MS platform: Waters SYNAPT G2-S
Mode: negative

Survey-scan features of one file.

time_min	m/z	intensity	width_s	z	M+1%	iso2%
2.15	221.004	4.6e2	7	-	-	-
2.15	480.850	3.6e2	44	-	-	-
2.15	666.820	3.1e2	20	-	-	-
2.17	314.908	7.8e2	94	-	-	-
2.17	564.874	3.8e2	77	-	-	-
2.17	318.952	3.7e2	8	-	-	-
2.17	279.233	3.4e2	14	-	-	-
2.17	230.956	2.5e2	9	-	-	-
2.19	570.889	4.0e2	9	-	-	-
2.20	458.878	5.5e2	6	-	-	-
2.20	430.839	4.2e2	73	-	-	-
2.20	680.799	4.2e2	25	-	-	-
2.20	176.960	4.1e2	10	-	-	-
2.20	385.873	3.2e2	26	-	-	-
2.20	210.905	3.0e2	55	-	-	-
2.20	400.909	3.0e2	10	-	-	-
2.20	818.778	2.5e2	13	-	-	-
2.23	686.814	6.0e2	8	-	-	-
2.23	618.835	5.1e2	8	-	-	-
2.23	526.867	4.0e2	58	-	-	-
2.23	614.813	3.1e2	11	-	-	-
2.23	458.887	3.1e2	8	-	-	-
2.23	187.007	2.9e2	29	-	-	-
2.23	596.816	2.5e2	10	-	-	-
2.25	452.878	3.2e2	50	-	-	-
2.25	454.927	3.2e2	23	-	-	-
2.27	578.866	3.9e2	47	-	-	-
2.27	678.794	3.5e2	23	-	-	-
2.27	874.772	3.5e2	8	-	-	-
2.27	676.825	2.9e2	14	-	-	-
2.27	428.959	2.8e2	10	-	-	-
2.27	744.814	2.8e2	11	-	-	-
2.27	530.859	2.7e2	8	-	-	-
2.28	770.772	3.5e2	11	-	-	-
2.28	784.798	3.5e2	15	-	-	-
2.28	181.977	3.3e2	34	-	-	-
2.30	254.926	6.8e2	30	-	-	-
2.30	342.872	6.2e2	40	-	-	-
2.30	195.913	3.1e2	25	-	-	-
2.30	724.781	3.1e2	10	-	-	-
